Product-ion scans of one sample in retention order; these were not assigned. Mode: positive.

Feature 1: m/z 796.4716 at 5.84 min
796.4682 999
156.0797 500
669.3698 307
793.4886 236
182.0977 211
100.0824 195
116.0426 187
213.1420 183
794.5032 134
128.0820 126
711.4222 105
733.4244 91
407.2192 89
681.3988 85

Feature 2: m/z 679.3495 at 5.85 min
679.3483 999
594.3191 332
605.2769 176
663.3171 167
603.2948 141
595.3234 134
647.3199 131
637.3060 122
621.3109 78
593.3126 77
649.3044 72
638.3036 69
620.3307 63
648.3134 61

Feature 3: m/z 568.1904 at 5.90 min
299.0501 999
237.0640 967
355.0611 584
223.0468 393
284.9966 288
225.0255 278
281.0372 226
238.0626 215
300.0496 187
356.0606 179
239.0621 163
149.0222 151
371.0933 130
301.0488 126

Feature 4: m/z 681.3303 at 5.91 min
594.3188 999
681.3291 631
595.3246 377
649.3060 179
479.2407 179
663.3210 176
621.3068 134
603.2944 124
593.3133 118
650.3066 107
664.3193 101
276.1109 97
552.2692 95
248.1127 92

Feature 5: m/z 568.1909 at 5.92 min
237.0636 999
299.0502 869
355.0612 547
223.0470 410
284.9969 297
281.0380 244
225.0253 243
238.0646 204
356.0621 201
300.0520 164
415.0287 115
301.0485 113
266.9848 112
357.0559 109

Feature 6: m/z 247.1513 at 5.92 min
124.0607 999
148.0623 226
165.0915 125
125.0640 76
83.0297 42
107.0306 36

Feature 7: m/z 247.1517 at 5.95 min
124.0604 999
148.0641 286
107.0312 124
165.0905 78
125.0662 67
83.0272 39
149.0647 38
150.0727 37

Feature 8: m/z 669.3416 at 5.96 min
533.2730 999
535.2714 324
534.2770 296
203.0960 143
425.1621 107
436.1797 82
497.2963 73
569.2512 71
536.2758 67
571.2471 53
605.3568 48
353.1445 34
400.2038 34
633.3647 34

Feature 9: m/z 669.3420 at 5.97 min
533.2720 999
535.2708 324
534.2752 311
203.0972 158
425.1648 102
536.2710 73
436.1825 71
497.2942 64
569.2501 50
571.2476 46
605.3585 45
427.1604 39
633.3652 37
389.1882 36

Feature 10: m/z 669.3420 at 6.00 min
533.2728 999
535.2726 310
534.2759 276
203.0975 139
425.1657 125
497.2950 66
536.2753 66
569.2513 61
436.1811 57
571.2468 47
605.3585 43
389.1851 40
353.1401 35
633.3633 31

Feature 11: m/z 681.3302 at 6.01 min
594.3218 999
681.3260 670
276.1098 257
663.3219 253
248.1147 220
595.3214 217
405.1229 164
664.3195 161
603.2902 132
649.3103 130
479.2404 130
650.3062 120
530.3218 113
593.3155 113

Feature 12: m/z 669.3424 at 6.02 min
533.2730 999
534.2771 320
535.2705 315
203.0967 151
425.1643 118
569.2504 78
497.2933 75
436.1804 73
536.2733 62
605.3565 49
353.1383 47
574.2878 46
427.1628 43
634.3111 39

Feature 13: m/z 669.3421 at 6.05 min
533.2731 999
535.2725 308
534.2767 290
203.0969 175
574.2872 172
634.3105 162
425.1647 123
666.3373 97
436.1812 80
536.2743 78
569.2523 75
497.2937 73
532.2420 55
605.3585 50

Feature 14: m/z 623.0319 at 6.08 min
623.0319 999
540.0040 939
477.9850 357
558.0150 299
393.9631 220
475.9892 220
455.9827 188
413.9700 133
415.9662 125
331.9438 107
541.0062 97
351.9511 86
289.9296 72
457.9794 70

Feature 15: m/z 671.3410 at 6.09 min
533.2744 999
535.2672 292
534.2733 254
636.3160 254
203.0976 188
576.2949 170
536.2745 147
283.2496 132
668.3383 111
575.2955 89
425.1656 81
497.2896 76
569.2675 67
574.2953 66

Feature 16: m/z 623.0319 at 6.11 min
623.0314 999
540.0034 841
477.9850 345
558.0144 304
475.9894 201
393.9628 196
455.9823 177
413.9705 117
415.9660 116
331.9438 94
541.0068 94
351.9500 68
289.9304 58
457.9780 52

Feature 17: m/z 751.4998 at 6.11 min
751.4993 999
495.2899 601
496.2930 197
497.2943 43
311.2466 34
243.0686 22

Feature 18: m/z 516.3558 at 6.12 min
480.3783 999
481.3801 215
149.0331 125
513.4151 83
514.4251 62
482.3686 56

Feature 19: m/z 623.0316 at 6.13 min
623.0320 999
540.0037 977
477.9848 368
558.0150 337
393.9637 234
475.9897 220
455.9829 196
415.9659 141
413.9705 141
331.9445 119
541.0070 117
289.9313 83
351.9508 82
457.9792 65

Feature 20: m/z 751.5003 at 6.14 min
751.5001 999
495.2897 637
496.2932 173
497.2975 46
311.2478 35

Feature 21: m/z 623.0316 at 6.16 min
623.0319 999
540.0039 908
477.9857 341
558.0152 302
475.9888 214
393.9634 214
455.9825 186
413.9704 133
415.9660 131
331.9444 109
541.0076 107
351.9516 85
289.9311 59
457.9780 54

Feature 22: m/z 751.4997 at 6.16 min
751.4999 999
495.2893 774
496.2921 213
311.2469 56
497.2956 51
237.2048 25

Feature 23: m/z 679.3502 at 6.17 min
573.2853 999
661.3387 603
574.2893 461
679.3491 347
593.3112 279
607.2906 257
662.3436 254
649.3021 242
575.2971 207
563.3008 194
594.3156 168
531.2354 144
601.2778 129
551.2625 116

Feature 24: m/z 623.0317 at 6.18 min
623.0314 999
540.0035 939
477.9855 369
558.0155 330
475.9887 208
393.9635 206
455.9824 194
413.9705 150
415.9656 133
541.0061 113
331.9427 112
351.9507 77
289.9309 71
457.9780 63

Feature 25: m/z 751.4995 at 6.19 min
751.5004 999
495.2902 673
496.2942 214
497.2925 45
311.2468 32
473.3098 20

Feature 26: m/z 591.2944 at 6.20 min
503.2411 999
563.3018 816
504.2450 426
521.2531 403
591.2963 377
564.3039 373
549.2476 350
550.2516 150
476.2169 131
522.2549 130
565.3071 66
505.2472 48
477.2247 42
477.2584 31

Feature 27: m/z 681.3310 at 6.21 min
649.3015 999
681.3293 855
607.2913 807
573.2856 786
563.2997 530
661.3388 456
650.3046 452
574.2872 372
608.2937 352
503.2419 266
593.3134 255
679.3489 252
622.3159 250
564.3008 229

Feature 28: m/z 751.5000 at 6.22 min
751.4988 999
495.2905 637
496.2934 174
311.2459 52
497.2987 35

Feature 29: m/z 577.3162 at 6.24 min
577.3162 999
535.2684 633
536.2708 236
507.2729 71
537.2737 37
534.2574 32
435.2486 31
447.2128 28
549.3228 25
508.2736 23
461.2299 20

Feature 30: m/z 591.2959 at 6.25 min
503.2418 999
563.3018 691
591.2954 500
564.3021 384
504.2438 381
549.2502 372
521.2517 337
550.2486 140
522.2524 126
505.2487 73
476.2144 67
565.3043 53
477.2213 51
477.2566 49

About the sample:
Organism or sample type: Moorena bouillonii
Acquired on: impact HD
Setting: Guam
Latitude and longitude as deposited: 13.45 N, 144.66 E
Extract: dichloromethane-methanol (2:1)
Material: cyanobacterial biomass
Shrimp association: shrimp
Project: Moorena bouillonii extracts
